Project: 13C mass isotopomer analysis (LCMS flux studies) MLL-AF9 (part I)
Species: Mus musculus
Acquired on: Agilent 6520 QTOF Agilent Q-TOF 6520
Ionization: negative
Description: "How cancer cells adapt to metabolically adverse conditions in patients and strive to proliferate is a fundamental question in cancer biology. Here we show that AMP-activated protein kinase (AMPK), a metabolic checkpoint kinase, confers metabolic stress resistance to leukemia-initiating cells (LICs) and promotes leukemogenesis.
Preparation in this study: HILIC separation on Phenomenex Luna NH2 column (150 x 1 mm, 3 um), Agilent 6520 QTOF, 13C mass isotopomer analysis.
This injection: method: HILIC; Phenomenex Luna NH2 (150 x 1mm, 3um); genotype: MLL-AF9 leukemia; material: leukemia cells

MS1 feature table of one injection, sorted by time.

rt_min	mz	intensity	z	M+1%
8.20	736.542	1.3e3	-	-
8.20	834.556	1.3e3	-	-
8.20	761.522	1.2e3	-	-
8.20	701.508	1.2e3	-	-
8.22	828.570	5.4e3	-	-
8.22	660.555	4.7e3	-	-
8.22	821.559	4.4e3	-	-
8.22	645.451	4.4e3	1	46
8.22	849.553	2.9e3	-	-
8.22	820.540	2.8e3	-	-
8.22	820.631	2.4e3	-	-
8.22	274.051	1.9e3	-	-
8.22	878.603	1.6e3	-	-
8.22	703.536	1.4e3	-	-
8.22	269.978	1.3e3	-	-
8.23	501.098	5.5e3	1	38
8.23	633.496	3.2e3	-	-
8.23	119.044	2.3e3	-	-
8.23	235.040	2.0e3	-	-
8.23	330.081	1.8e3	-	-
8.23	878.594	1.6e3	1	84
8.23	226.968	1.5e3	-	-
8.23	331.097	1.3e3	-	-
8.25	272.981	2.6e3	-	-
8.25	801.564	1.8e3	-	-
8.25	326.038	1.5e3	-	-
8.25	735.505	1.4e3	-	-
8.25	823.565	1.3e3	-	-
8.27	217.117	4.0e3	-	-
8.27	295.040	3.1e3	-	-
8.27	875.572	2.2e3	1	57
8.27	503.165	1.7e3	-	-
8.27	763.533	1.2e3	-	-
8.28	960.573	4.9e3	1	94
8.28	750.547	2.1e3	-	-
8.28	503.169	1.6e3	-	-
8.30	985.580	5.5e3	1	55
8.30	933.552	4.2e3	1	67
8.30	74.025	3.5e3	-	-
8.30	958.570	1.9e3	-	-
8.30	271.099	1.6e3	-	-
8.30	688.611	1.5e3	-	-
8.30	982.571	1.5e3	-	-
8.30	756.534	1.4e3	-	-
8.30	171.139	1.3e3	-	-
8.32	635.524	2.4e3	-	-
8.32	465.150	2.4e3	1	46
8.32	293.035	2.4e3	-	-
8.32	303.002	2.3e3	-	-
8.32	297.046	1.5e3	-	-
8.33	442.223	2.2e3	-	-
8.33	280.979	1.5e3	-	-
8.35	873.570	4.1e3	1	57
8.35	626.535	2.5e3	-	-
8.35	636.528	2.4e3	-	-
8.35	278.113	2.2e3	-	-
8.35	628.538	1.5e3	-	-
8.37	215.072	5.1e3	-	-
8.37	581.143	2.6e3	-	-
8.37	826.595	2.5e3	-	-
8.37	302.116	1.8e3	-	-
8.37	443.226	1.7e3	-	-
8.37	310.086	1.5e3	-	-
8.38	808.540	2.1e3	-	-
8.38	89.024	1.8e3	-	-
8.38	599.243	1.5e3	-	-
8.38	116.031	1.4e3	-	-
8.40	150.997	2.3e3	-	-
8.40	114.024	2.1e3	-	-
8.40	583.156	1.7e3	1	39
8.40	852.606	1.7e3	-	-
8.40	790.560	1.6e3	-	-
8.42	848.642	3.5e3	-	-
8.42	827.596	1.5e3	-	-
8.42	192.057	1.4e3	-	-
8.42	816.459	1.2e3	-	-
8.43	495.187	2.3e3	-	-
8.43	628.542	1.7e3	-	-
8.43	387.070	1.5e3	-	-
8.45	117.027	4.3e3	-	-
8.45	309.082	3.6e3	-	-
8.47	148.990	4.8e3	-	-
8.47	582.152	1.7e3	-	-
8.48	405.075	1.4e3	-	-
8.48	130.990	1.3e3	-	-
8.48	702.544	1.3e3	-	-
8.48	696.185	1.3e3	-	-
8.50	650.462	2.1e3	1	51
8.50	311.087	1.7e3	-	-
8.50	582.145	1.4e3	-	-
8.50	633.504	1.4e3	-	-
8.50	254.967	1.2e3	-	-
8.52	465.142	2.6e3	-	-
8.52	192.999	1.8e3	-	-
8.52	288.986	1.8e3	-	-
8.52	173.093	1.6e3	-	-
8.52	292.075	1.4e3	-	-
8.52	839.489	1.2e3	-	-
8.53	201.088	1.5e3	-	-
8.55	659.558	3.9e3	-	-
8.55	864.587	1.9e3	-	-
8.55	192.996	1.5e3	-	-
8.55	171.136	1.4e3	-	-
8.57	137.035	3.7e3	-	-
8.57	599.248	1.9e3	-	-
8.57	502.098	1.6e3	-	-
8.57	406.153	1.3e3	-	-
8.57	391.286	1.3e3	-	-
8.58	598.501	2.2e3	-	-
8.58	225.086	1.8e3	-	-
8.58	796.535	1.8e3	-	-
8.58	737.531	1.4e3	-	-
8.60	820.604	1.7e3	-	-
8.60	872.581	1.7e3	-	-
8.60	822.590	1.7e3	-	-
8.62	828.581	4.3e3	-	-
8.62	768.530	2.3e3	1	44
8.62	670.608	1.7e3	1	50
8.62	515.278	1.5e3	-	-
8.62	444.238	1.4e3	-	-
8.62	652.460	1.3e3	-	-
8.63	660.571	2.3e3	-	-
8.63	677.539	1.5e3	-	-
8.63	606.293	1.5e3	-	-
8.63	831.581	1.3e3	-	-
8.65	244.130	1.6e3	-	-
8.65	401.049	1.6e3	-	-
8.65	748.529	1.6e3	-	-
8.67	687.608	2.0e3	-	-
8.67	445.223	1.4e3	-	-
8.67	697.172	1.4e3	-	-
8.67	311.166	1.3e3	-	-
8.68	805.987	3.7e3	-	-
8.68	119.035	3.4e3	-	-
8.68	728.553	2.4e3	-	-
8.68	443.233	2.1e3	-	-
8.68	445.129	2.0e3	-	-
8.68	852.605	1.4e3	-	-
8.70	272.124	1.9e3	-	-
8.70	599.261	1.7e3	-	-
8.70	171.136	1.3e3	-	-
8.70	208.933	1.3e3	-	-
8.72	600.498	1.4e3	-	-
8.72	339.037	1.4e3	-	-
8.73	249.030	4.8e3	-	-
8.73	171.040	3.2e3	-	-
8.73	767.549	2.0e3	-	-
8.73	365.053	1.8e3	-	-
8.73	808.551	1.6e3	-	-
8.75	605.293	2.9e3	-	-
8.75	629.277	2.0e3	1	47
8.77	782.548	2.0e3	-	-
8.77	852.614	1.7e3	1	63
8.78	205.017	4.7e3	-	-
8.78	599.499	2.4e3	-	-
8.80	765.544	5.5e3	-	-
8.80	822.582	1.7e3	-	-
8.80	517.148	1.4e3	-	-
8.82	747.513	4.5e3	-	-
8.82	313.111	2.9e3	-	-
8.82	443.232	2.0e3	-	-
8.82	289.059	1.8e3	-	-
8.83	437.265	2.9e3	-	-
8.83	143.106	2.1e3	-	-
8.85	689.495	3.7e3	-	-
8.85	218.992	2.6e3	-	-
8.85	302.054	2.2e3	-	-
8.85	272.122	1.6e3	-	-
8.85	400.131	1.3e3	-	-
8.87	189.040	4.6e3	-	-
8.88	510.317	2.6e3	1	36
8.88	790.568	1.2e3	-	-
8.90	271.099	1.6e3	-	-
8.92	160.061	5.3e3	-	-
8.93	655.340	3.5e3	-	-
8.93	144.030	3.0e3	-	-
8.93	638.209	2.4e3	-	-
8.93	171.138	1.9e3	-	-
8.93	116.035	1.6e3	-	-
8.93	391.285	1.6e3	-	-
8.93	248.044	1.3e3	-	-
8.95	365.135	5.7e3	1	28
8.95	522.281	3.7e3	1	36
8.95	157.122	3.2e3	-	-
8.95	343.158	1.7e3	-	-
8.95	423.093	1.5e3	-	-
8.97	126.019	4.2e3	-	-
8.97	172.093	3.2e3	-	-
8.98	172.061	4.6e3	-	-
8.98	781.550	4.2e3	-	-
8.98	828.591	3.7e3	-	-
9.00	711.319	5.8e3	-	-
9.00	696.176	1.4e3	-	-
9.00	515.277	1.3e3	-	-
9.02	255.232	4.5e3	-	-
9.02	400.127	2.0e3	-	-
9.02	343.163	1.6e3	-	-
9.02	821.574	1.5e3	-	-
9.02	160.841	1.3e3	-	-
9.03	254.079	3.7e3	-	-
